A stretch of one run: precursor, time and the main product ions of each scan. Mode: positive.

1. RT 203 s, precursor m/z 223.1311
* 79.0558 -> 109
* 158.0512 -> 109
* 175.0012 -> 109
* 200.0999 -> 120
* 207.1675 -> 50
* 212.1102 -> 141
* 219.1123 -> 106
* 223.1344 -> 1000

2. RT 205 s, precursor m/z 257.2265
* 95.0871 -> 99
* 122.1072 -> 92
* 122.9922 -> 83
* 135.1175 -> 134
* 149.1066 -> 78
* 149.1311 -> 95
* 161.1281 -> 129
* 175.1461 -> 92
* 187.0273 -> 87
* 200.0742 -> 109
* 201.1633 -> 143
* 202.1624 -> 80
* 215.1832 -> 151
* 257.2276 -> 1000

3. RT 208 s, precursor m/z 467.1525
* 159.1126 -> 127
* 168.0391 -> 150
* 227.1517 -> 156
* 255.2048 -> 335
* 319.2457 -> 212
* 338.2493 -> 156
* 407.2025 -> 160
* 412.2881 -> 290
* 414.3050 -> 160
* 448.3085 -> 160
* 449.1328 -> 254
* 464.2952 -> 212
* 465.2672 -> 143
* 467.1494 -> 1000

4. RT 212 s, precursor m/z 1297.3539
* 358.1790 -> 544
* 1094.9576 -> 480
* 1116.7655 -> 464
* 1155.7069 -> 528
* 1214.9017 -> 600
* 1228.9407 -> 464
* 1235.6765 -> 544
* 1252.2554 -> 624
* 1255.8822 -> 480
* 1268.9070 -> 616
* 1281.8571 -> 1000
* 1290.9923 -> 640
* 1293.5198 -> 560
* 1293.9462 -> 480

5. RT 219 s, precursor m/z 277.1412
* 85.1030 -> 95
* 147.0767 -> 63
* 173.0482 -> 36
* 194.8604 -> 68
* 225.0501 -> 93
* 248.9210 -> 72
* 259.1139 -> 59
* 262.1572 -> 91
* 275.2737 -> 81
* 275.3421 -> 84
* 277.1428 -> 1000

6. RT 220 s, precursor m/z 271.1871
* 120.9157 -> 42
* 171.1170 -> 45
* 185.0596 -> 58
* 189.0492 -> 47
* 190.9636 -> 40
* 195.1363 -> 59
* 225.1846 -> 43
* 230.0018 -> 48
* 234.1957 -> 34
* 241.2366 -> 51
* 255.1583 -> 91
* 256.1676 -> 81
* 256.2600 -> 81
* 271.1902 -> 1000

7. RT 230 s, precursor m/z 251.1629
* 120.0924 -> 144
* 153.1191 -> 65
* 154.9522 -> 88
* 159.1160 -> 106
* 167.1110 -> 94
* 174.0986 -> 112
* 192.9966 -> 76
* 193.1241 -> 88
* 209.1207 -> 226
* 210.1204 -> 91
* 233.1163 -> 62
* 233.1541 -> 91
* 235.1686 -> 79
* 251.1602 -> 1000

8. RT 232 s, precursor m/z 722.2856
* 287.1412 -> 172
* 299.1403 -> 1000
* 300.1384 -> 397
* 383.2653 -> 100
* 406.1414 -> 170
* 418.1433 -> 642
* 419.1443 -> 279
* 420.1488 -> 92
* 436.1477 -> 94
* 587.2139 -> 100
* 627.4653 -> 90
* 704.2680 -> 332
* 705.2809 -> 166
* 719.5475 -> 113

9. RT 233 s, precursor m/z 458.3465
* 102.1060 -> 159
* 135.1172 -> 135
* 155.1489 -> 156
* 165.0927 -> 138
* 252.2444 -> 111
* 283.1421 -> 204
* 341.1786 -> 111
* 356.6609 -> 129
* 369.1379 -> 117
* 399.1369 -> 105
* 405.6630 -> 171
* 411.4943 -> 99
* 412.1817 -> 102
* 458.3485 -> 1000

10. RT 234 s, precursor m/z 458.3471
* 95.0884 -> 129
* 123.0452 -> 96
* 165.0879 -> 93
* 178.0292 -> 90
* 185.1332 -> 98
* 251.2347 -> 112
* 263.2340 -> 110
* 277.2057 -> 96
* 317.2482 -> 101
* 331.1084 -> 132
* 395.2226 -> 98
* 430.7597 -> 112
* 441.2889 -> 104
* 458.3491 -> 1000

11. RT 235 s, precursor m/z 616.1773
* 162.9589 -> 48
* 165.0204 -> 48
* 247.9299 -> 48
* 249.0334 -> 71
* 317.1464 -> 50
* 329.1936 -> 52
* 329.9599 -> 52
* 470.8755 -> 46
* 475.9896 -> 83
* 498.1472 -> 64
* 540.0085 -> 105
* 557.1644 -> 168
* 614.1639 -> 58
* 616.1770 -> 1000

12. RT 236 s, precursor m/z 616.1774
* 213.0287 -> 61
* 258.9786 -> 37
* 269.9363 -> 80
* 383.3000 -> 47
* 431.2216 -> 39
* 477.9934 -> 54
* 498.1462 -> 116
* 540.0055 -> 70
* 557.1625 -> 426
* 558.0172 -> 51
* 558.1670 -> 256
* 571.2877 -> 41
* 614.1847 -> 170
* 616.1755 -> 1000

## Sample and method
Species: Homo sapiens
Instrument: maXis
Preparation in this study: Blood plasma untargeted LC-MS/MS on a maXis qTOF, positive mode.
Sample: time: 060 min after dosing; treatment: probe drugs (omeprazole, dextromethorphan, caffeine, midazolam); material: blood plasma; method: LC-MS/MS positive mode maXis; clinical group: before antibiotics
Title: INN - Drug Metabolism Blood
MassIVE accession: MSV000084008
